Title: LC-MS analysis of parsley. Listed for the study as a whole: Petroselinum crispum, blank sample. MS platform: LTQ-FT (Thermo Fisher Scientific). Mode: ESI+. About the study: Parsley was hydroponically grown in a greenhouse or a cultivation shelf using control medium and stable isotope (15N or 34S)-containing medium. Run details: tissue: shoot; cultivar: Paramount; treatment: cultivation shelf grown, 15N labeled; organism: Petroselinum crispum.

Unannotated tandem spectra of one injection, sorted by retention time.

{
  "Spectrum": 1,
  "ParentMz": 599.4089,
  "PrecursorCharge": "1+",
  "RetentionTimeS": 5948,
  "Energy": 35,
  "ions": [[581.474,999],[377.229,408],[583.451,357],[582.526,354],[431.310,303],[541.431,271],[563.524,210],[417.381,196],[233.157,188],[365.408,164],[379.324,150],[208.939,140],[299.305,131],[221.205,124]]
}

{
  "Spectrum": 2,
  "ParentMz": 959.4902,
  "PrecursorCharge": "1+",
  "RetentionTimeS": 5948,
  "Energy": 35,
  "ions": [[795.579,999],[527.400,290],[471.318,174]]
}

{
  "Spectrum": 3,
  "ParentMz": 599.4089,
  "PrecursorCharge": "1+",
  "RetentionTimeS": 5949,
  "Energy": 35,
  "ions": [[581.575,999],[377.362,494],[431.449,467],[563.471,343],[580.944,327],[417.394,325],[541.469,252],[557.547,192],[459.384,185],[299.276,185],[383.335,178],[221.170,168],[507.586,159],[273.316,152]]
}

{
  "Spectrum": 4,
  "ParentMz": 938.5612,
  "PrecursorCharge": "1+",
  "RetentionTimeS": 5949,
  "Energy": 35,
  "ions": [[903.450,999],[919.810,169],[739.386,158],[667.456,78],[885.421,75],[417.250,75],[754.670,63],[920.693,60],[471.185,51],[765.796,46],[721.749,43],[629.371,42],[794.615,38],[693.477,37]]
}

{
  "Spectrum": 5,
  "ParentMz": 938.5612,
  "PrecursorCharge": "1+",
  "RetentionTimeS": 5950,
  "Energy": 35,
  "ions": [[903.378,999],[739.506,75],[885.426,37]]
}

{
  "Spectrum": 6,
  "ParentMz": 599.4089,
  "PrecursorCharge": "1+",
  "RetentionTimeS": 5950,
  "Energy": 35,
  "ions": [[581.515,999],[583.309,365],[431.384,316],[582.594,276],[377.456,261],[541.547,238],[563.455,212],[233.117,172],[417.344,167],[209.191,160],[249.204,135],[459.446,123],[261.281,121],[557.611,116]]
}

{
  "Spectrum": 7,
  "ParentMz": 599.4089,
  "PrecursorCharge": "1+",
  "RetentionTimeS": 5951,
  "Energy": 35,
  "ions": [[581.628,999],[431.465,417],[377.296,391],[581.004,387],[541.547,337],[563.540,294],[417.320,270],[365.328,189],[233.264,185],[459.371,182],[557.474,168],[375.334,146],[221.186,139],[273.216,134]]
}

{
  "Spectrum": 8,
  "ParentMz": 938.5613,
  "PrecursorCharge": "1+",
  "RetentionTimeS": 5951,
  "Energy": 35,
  "ions": [[903.484,999],[417.172,174],[919.574,132],[920.641,89],[901.525,70],[821.473,69],[557.712,60],[721.491,59],[575.160,54],[627.420,53],[679.941,51],[563.673,43],[867.678,41],[497.903,40]]
}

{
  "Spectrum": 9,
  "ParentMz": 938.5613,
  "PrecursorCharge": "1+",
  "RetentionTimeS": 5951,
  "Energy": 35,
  "ions": [[903.396,999],[739.366,90],[885.477,38]]
}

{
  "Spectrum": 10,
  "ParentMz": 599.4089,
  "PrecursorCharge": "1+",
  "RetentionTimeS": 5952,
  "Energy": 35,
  "ions": [[581.510,999],[377.273,320],[582.553,283],[431.351,282],[583.390,252],[541.414,194],[563.455,161],[417.364,152],[233.178,151],[365.342,134],[273.182,125],[208.991,121],[523.450,109],[378.364,108]]
}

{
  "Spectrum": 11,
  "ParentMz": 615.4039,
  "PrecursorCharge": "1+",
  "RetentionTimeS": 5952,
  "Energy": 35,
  "ions": [[597.461,999],[557.466,228],[429.436,209],[596.775,75],[299.209,69],[363.375,65],[445.367,57],[285.226,57],[311.238,53],[275.255,50],[579.458,49],[261.222,49],[539.336,48],[377.354,43]]
}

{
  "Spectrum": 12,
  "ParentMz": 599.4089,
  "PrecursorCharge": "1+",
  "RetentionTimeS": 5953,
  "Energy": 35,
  "ions": [[581.658,999],[563.568,450],[377.378,434],[431.507,407],[541.430,357],[581.055,315],[209.194,259],[233.245,244],[499.455,225],[459.348,221],[417.419,217],[365.396,204],[557.449,199],[507.466,192]]
}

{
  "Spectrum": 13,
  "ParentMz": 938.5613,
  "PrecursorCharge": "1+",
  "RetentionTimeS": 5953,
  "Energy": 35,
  "ions": [[903.457,999],[919.449,265],[920.239,242],[471.507,96],[905.684,87],[535.454,85],[607.775,64],[563.509,64],[920.881,64],[709.584,61],[739.539,58],[436.193,55],[416.769,54],[893.836,54]]
}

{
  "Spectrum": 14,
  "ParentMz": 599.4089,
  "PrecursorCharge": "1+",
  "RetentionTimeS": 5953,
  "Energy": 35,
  "ions": [[581.466,999],[582.531,423],[377.421,349],[583.457,313],[431.358,289],[541.475,259],[563.474,228],[459.320,191],[417.449,173],[365.400,168],[557.540,135],[378.318,119],[209.183,119],[247.071,114]]
}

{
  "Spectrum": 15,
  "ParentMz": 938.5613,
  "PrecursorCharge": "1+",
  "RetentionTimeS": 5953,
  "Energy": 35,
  "ions": [[903.466,999],[902.813,112],[739.435,100],[885.400,52]]
}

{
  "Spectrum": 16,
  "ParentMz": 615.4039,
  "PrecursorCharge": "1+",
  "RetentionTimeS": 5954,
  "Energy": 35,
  "ions": [[597.442,999],[557.473,206],[429.384,180],[261.212,72],[377.346,64],[221.171,62],[583.238,53],[445.533,43],[389.442,43],[233.115,43],[539.563,42],[249.215,40],[447.388,40],[311.222,40]]
}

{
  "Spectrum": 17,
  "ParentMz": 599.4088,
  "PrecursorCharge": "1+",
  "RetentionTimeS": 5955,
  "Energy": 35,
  "ions": [[581.437,999],[431.423,327],[377.416,250],[541.488,239],[563.578,220],[417.481,190],[209.182,155],[507.462,123],[459.383,123],[557.594,114],[299.301,108],[233.238,105],[221.256,105],[311.284,104]]
}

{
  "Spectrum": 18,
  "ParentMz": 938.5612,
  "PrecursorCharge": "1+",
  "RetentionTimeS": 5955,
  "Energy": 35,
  "ions": [[903.369,999],[919.721,238],[902.343,181],[417.311,115],[435.131,106],[705.864,87],[852.531,78],[721.267,77],[749.745,65],[419.250,64],[863.987,59],[632.787,57],[685.390,56],[575.348,45]]
}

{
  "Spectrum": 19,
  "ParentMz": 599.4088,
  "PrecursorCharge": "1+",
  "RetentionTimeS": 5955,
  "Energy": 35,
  "ions": [[581.551,999],[582.604,356],[431.373,303],[377.177,299],[583.514,290],[563.447,228],[417.372,191],[541.512,189],[233.110,179],[209.229,166],[365.363,143],[378.347,142],[499.454,135],[299.306,130]]
}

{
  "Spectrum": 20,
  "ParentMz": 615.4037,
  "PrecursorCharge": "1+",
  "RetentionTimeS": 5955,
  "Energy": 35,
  "ions": [[597.445,999],[429.378,227],[557.481,175],[261.166,68],[247.149,58],[539.433,51],[579.473,49],[377.394,47],[389.407,45],[363.239,45],[447.379,45],[509.385,42],[445.537,41],[285.156,41]]
}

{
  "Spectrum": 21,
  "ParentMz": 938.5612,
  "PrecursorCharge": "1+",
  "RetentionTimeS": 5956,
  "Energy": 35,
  "ions": [[903.360,999],[739.506,78],[885.433,45]]
}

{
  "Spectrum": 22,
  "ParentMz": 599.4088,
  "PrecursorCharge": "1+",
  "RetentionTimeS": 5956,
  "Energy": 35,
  "ions": [[581.454,999],[431.352,345],[377.308,254],[541.543,215],[417.317,168],[233.229,166],[563.550,157],[459.438,151],[507.561,115],[365.361,110],[299.283,108],[221.171,107],[383.296,92],[247.238,89]]
}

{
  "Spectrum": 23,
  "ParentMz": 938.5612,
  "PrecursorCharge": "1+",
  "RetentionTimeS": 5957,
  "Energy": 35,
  "ions": [[903.460,999],[902.824,191],[919.585,124],[739.228,102],[920.616,95],[655.598,82],[885.754,55],[631.487,50],[803.446,47],[557.532,46],[491.339,46],[739.848,45],[825.537,43],[819.668,41]]
}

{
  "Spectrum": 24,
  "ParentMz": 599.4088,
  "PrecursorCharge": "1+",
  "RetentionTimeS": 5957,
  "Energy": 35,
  "ions": [[581.514,999],[582.588,355],[377.278,258],[431.312,255],[541.554,187],[583.422,180],[459.329,175],[417.330,173],[563.512,173],[233.172,161],[365.387,159],[507.513,141],[209.066,139],[499.495,126]]
}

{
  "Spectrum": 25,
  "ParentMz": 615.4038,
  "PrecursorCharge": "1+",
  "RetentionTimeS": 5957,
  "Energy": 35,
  "ions": [[597.393,999],[557.501,244],[429.418,202],[579.511,61],[445.408,57],[583.383,53],[389.371,52],[311.308,49],[261.213,47],[447.302,47],[299.220,40],[287.184,39],[539.485,36],[233.208,36]]
}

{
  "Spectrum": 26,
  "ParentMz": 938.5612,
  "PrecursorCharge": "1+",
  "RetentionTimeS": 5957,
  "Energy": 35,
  "ions": [[903.499,999],[902.893,184],[739.467,106],[885.563,58]]
}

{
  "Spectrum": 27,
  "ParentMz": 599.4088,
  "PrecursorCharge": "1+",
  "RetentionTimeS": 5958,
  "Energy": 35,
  "ions": [[581.584,999],[377.343,386],[431.394,267],[541.472,255],[417.422,243],[563.550,229],[413.429,154],[383.390,148],[221.261,147],[209.184,147],[459.393,133],[580.659,129],[523.550,129],[233.163,125]]
}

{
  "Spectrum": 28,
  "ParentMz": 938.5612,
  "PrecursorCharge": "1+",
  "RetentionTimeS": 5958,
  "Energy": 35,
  "ions": [[903.518,999],[919.614,280],[739.451,186],[902.781,141],[417.715,123],[471.259,109],[617.628,86],[721.345,82],[920.670,78],[713.575,73],[737.656,70],[877.678,69],[567.774,66],[416.875,61]]
}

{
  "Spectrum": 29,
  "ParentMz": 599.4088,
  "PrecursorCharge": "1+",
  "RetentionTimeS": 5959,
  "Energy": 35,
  "ions": [[581.474,999],[582.495,440],[541.436,312],[431.448,289],[377.416,263],[563.559,250],[583.411,198],[233.137,157],[459.422,133],[209.211,125],[557.589,123],[417.401,123],[365.408,117],[499.475,116]]
}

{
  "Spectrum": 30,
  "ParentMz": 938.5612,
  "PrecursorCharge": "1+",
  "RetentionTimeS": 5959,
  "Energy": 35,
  "ions": [[903.447,999],[902.841,105],[739.402,89],[885.448,56]]
}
